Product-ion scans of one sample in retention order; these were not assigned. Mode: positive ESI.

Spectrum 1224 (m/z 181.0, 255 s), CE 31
Product m/z | relative abundance
:-: | :-:
134.1 | 1000
135.1 | 717
133.2 | 624
163.1 | 577
149.0 | 413
145.1 | 98
107.1 | 91
95.1 | 89
139.1 | 70
121.2 | 63
162.1 | 53
132.3 | 51
123.1 | 42
137.2 | 30
153.2 | 28
161.2 | 27
125.0 | 26
81.1 | 21

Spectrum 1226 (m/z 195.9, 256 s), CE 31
Product m/z | relative abundance
:-: | :-:
164.0 | 1000
179.2 | 203
178.1 | 53
177.1 | 44
151.1 | 21
135.2 | 21

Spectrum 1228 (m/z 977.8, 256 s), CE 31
Product m/z | relative abundance
:-: | :-:
932.3 | 1000
959.3 | 743
965.7 | 634
958.4 | 436
895.2 | 417
926.9 | 408
961.6 | 339
912.7 | 330
936.4 | 268
885.1 | 252
949.5 | 229
591.3 | 228
960.4 | 225
933.2 | 211
887.3 | 204
923.0 | 200
956.5 | 198
968.3 | 188
941.3 | 185
889.0 | 179
928.1 | 172
967.0 | 154

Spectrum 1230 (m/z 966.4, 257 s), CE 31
Product m/z | relative abundance
:-: | :-:
922.6 | 1000
883.0 | 372
916.6 | 222
884.9 | 117
934.5 | 74
826.5 | 66
557.8 | 42
806.2 | 38
542.4 | 28
935.6 | 27
878.9 | 27
803.4 | 25
927.0 | 23
924.5 | 22
870.1 | 22
501.2 | 22
871.0 | 21

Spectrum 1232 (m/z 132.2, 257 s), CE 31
Product m/z | relative abundance
:-: | :-:
86.1 | 1000

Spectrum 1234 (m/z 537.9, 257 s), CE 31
Product m/z | relative abundance
:-: | :-:
526.3 | 1000
273.6 | 67
229.8 | 61
335.3 | 48
291.2 | 45
305.8 | 43
349.7 | 42
517.4 | 42
221.1 | 42
251.6 | 41
364.5 | 41
295.5 | 38
320.6 | 37
300.2 | 35
502.7 | 35
379.2 | 34
265.0 | 32
520.5 | 31
329.5 | 29
496.7 | 29
344.2 | 23
243.0 | 21

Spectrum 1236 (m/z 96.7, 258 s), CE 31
Product m/z | relative abundance
:-: | :-:
79.2 | 1000
69.2 | 694
55.1 | 428
68.2 | 189
78.6 | 56
81.3 | 48

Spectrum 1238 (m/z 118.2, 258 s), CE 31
Product m/z | relative abundance
:-: | :-:
72.1 | 1000

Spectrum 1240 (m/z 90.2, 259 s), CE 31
Product m/z | relative abundance
:-: | :-:
61.9 | 1000
72.1 | 685
60.8 | 153
90.0 | 44
58.1 | 41
57.1 | 30

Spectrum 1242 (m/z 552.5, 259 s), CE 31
Product m/z | relative abundance
:-: | :-:
541.1 | 1000
273.6 | 86
320.4 | 80
517.4 | 76
534.8 | 73
532.1 | 72
305.7 | 65
335.1 | 64
243.0 | 54
229.7 | 52
349.6 | 49
221.0 | 49
317.5 | 48
251.5 | 42
295.4 | 35
379.0 | 33
511.3 | 33
291.1 | 32
300.0 | 32
314.7 | 31
542.6 | 30
265.1 | 28

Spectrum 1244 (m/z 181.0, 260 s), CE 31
Product m/z | relative abundance
:-: | :-:
134.2 | 1000
133.1 | 610
149.0 | 338
135.1 | 247
163.1 | 129
162.0 | 41
132.1 | 37
161.0 | 23

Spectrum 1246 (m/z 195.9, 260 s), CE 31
Product m/z | relative abundance
:-: | :-:
164.0 | 1000
163.3 | 222
178.1 | 169
177.1 | 118
151.0 | 72
167.1 | 55
179.1 | 36
149.1 | 33
135.2 | 29
150.3 | 29
153.0 | 28
89.2 | 27
133.1 | 26
181.8 | 24
134.2 | 21

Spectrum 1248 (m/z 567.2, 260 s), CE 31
Product m/z | relative abundance
:-: | :-:
555.7 | 1000
251.5 | 88
546.7 | 86
305.9 | 82
532.2 | 71
221.1 | 68
335.1 | 67
320.6 | 53
295.5 | 52
291.1 | 50
229.6 | 50
349.7 | 47
541.1 | 46
364.5 | 45
273.5 | 42
265.0 | 40
526.5 | 39
317.6 | 37
300.2 | 37
285.4 | 37
270.7 | 36
329.5 | 36

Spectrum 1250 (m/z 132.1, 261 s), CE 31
Product m/z | relative abundance
:-: | :-:
86.1 | 1000

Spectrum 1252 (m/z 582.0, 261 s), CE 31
Product m/z | relative abundance
:-: | :-:
570.4 | 1000
546.8 | 100
273.7 | 96
540.7 | 95
221.2 | 94
251.6 | 89
305.8 | 81
295.7 | 80
320.6 | 77
335.2 | 73
561.5 | 72
379.1 | 62
349.7 | 62
229.5 | 57
300.2 | 55
285.6 | 54
265.0 | 52
314.9 | 52
339.7 | 51
564.2 | 51
243.2 | 47
364.6 | 44

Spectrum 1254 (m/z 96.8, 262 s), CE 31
Product m/z | relative abundance
:-: | :-:
79.2 | 1000
69.2 | 943
55.1 | 881
68.2 | 60
67.0 | 44

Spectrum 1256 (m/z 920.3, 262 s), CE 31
Product m/z | relative abundance
:-: | :-:
875.2 | 1000
902.5 | 965
898.7 | 794
904.2 | 536
909.6 | 524
901.2 | 518
870.0 | 506
886.5 | 475
831.5 | 473
903.3 | 457
910.3 | 448
905.3 | 404
542.4 | 391
893.4 | 346
871.2 | 329
880.5 | 285
894.6 | 278
872.8 | 263
900.0 | 237
837.4 | 234
897.1 | 230
788.7 | 221

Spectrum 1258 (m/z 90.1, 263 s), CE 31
Product m/z | relative abundance
:-: | :-:
72.0 | 1000
62.0 | 810
61.3 | 206
60.7 | 110
59.6 | 63
73.1 | 45
57.1 | 32

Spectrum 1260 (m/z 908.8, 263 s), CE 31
Product m/z | relative abundance
:-: | :-:
864.9 | 1000
790.8 | 275
890.3 | 220
859.0 | 216
891.9 | 203
841.6 | 154
827.4 | 142
542.4 | 105
734.4 | 104
868.1 | 94
894.0 | 90
572.8 | 79
877.1 | 79
825.8 | 76
863.5 | 76
826.8 | 72
894.9 | 68
889.3 | 60
880.3 | 57
866.9 | 57
806.0 | 50
603.6 | 47

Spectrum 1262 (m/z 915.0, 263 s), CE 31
Product m/z | relative abundance
:-: | :-:
870.3 | 1000
896.4 | 923
897.5 | 489
865.9 | 436
847.7 | 385
887.2 | 356
901.2 | 354
879.5 | 256
871.2 | 235
762.9 | 204
902.2 | 196
899.3 | 195
284.1 | 156
734.2 | 156
893.9 | 152
391.0 | 149
891.9 | 146
821.2 | 143
783.2 | 138
669.1 | 134
842.4 | 134
905.9 | 133

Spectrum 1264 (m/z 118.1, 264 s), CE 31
Product m/z | relative abundance
:-: | :-:
72.1 | 1000

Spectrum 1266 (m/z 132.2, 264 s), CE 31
Product m/z | relative abundance
:-: | :-:
86.1 | 1000

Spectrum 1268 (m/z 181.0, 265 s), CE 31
Product m/z | relative abundance
:-: | :-:
134.2 | 1000
133.2 | 609
149.0 | 364
135.1 | 241
163.1 | 96
132.3 | 40
162.1 | 40
161.0 | 26

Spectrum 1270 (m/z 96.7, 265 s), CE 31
Product m/z | relative abundance
:-: | :-:
55.1 | 1000
79.1 | 662
69.2 | 591
68.4 | 96
97.1 | 44

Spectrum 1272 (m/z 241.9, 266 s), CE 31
Product m/z | relative abundance
:-: | :-:
225.1 | 1000

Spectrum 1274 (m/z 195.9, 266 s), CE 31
Product m/z | relative abundance
:-: | :-:
164.0 | 1000
151.1 | 337
163.3 | 207
178.0 | 109
177.1 | 75
150.4 | 38
152.2 | 38
167.1 | 28
105.1 | 28
149.1 | 24
179.1 | 22
133.1 | 21
181.7 | 21

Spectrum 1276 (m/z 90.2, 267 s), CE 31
Product m/z | relative abundance
:-: | :-:
72.1 | 1000
62.1 | 886
61.3 | 469
60.0 | 62
90.3 | 43
73.1 | 35

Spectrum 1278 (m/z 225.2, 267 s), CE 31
Product m/z | relative abundance
:-: | :-:
133.1 | 1000
207.1 | 489
161.1 | 407
174.1 | 191
134.2 | 99
165.1 | 93
208.2 | 75
189.1 | 52
119.1 | 51
162.2 | 44
192.0 | 35
179.1 | 30
175.2 | 25

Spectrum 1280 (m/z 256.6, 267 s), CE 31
Product m/z | relative abundance
:-: | :-:
239.1 | 1000
238.2 | 751
225.0 | 677
224.0 | 461
199.1 | 360
226.9 | 351
213.1 | 323
256.3 | 312
212.3 | 270
243.0 | 269
194.2 | 250
211.1 | 249
228.9 | 223
228.1 | 198
210.1 | 193
129.0 | 188
135.2 | 188
226.1 | 186
240.1 | 160
214.1 | 139
221.1 | 133
242.0 | 112

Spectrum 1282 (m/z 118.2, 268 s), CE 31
Product m/z | relative abundance
:-: | :-:
72.1 | 1000

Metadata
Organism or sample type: Rattus norvegicus
Mass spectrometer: Thermo Q Exactive Orbitrap
Material: brain tissue
Method: positive mode, reversed phase C18-PFP
This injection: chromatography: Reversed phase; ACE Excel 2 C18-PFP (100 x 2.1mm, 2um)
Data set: Cocaine administration and withdrawal
Repository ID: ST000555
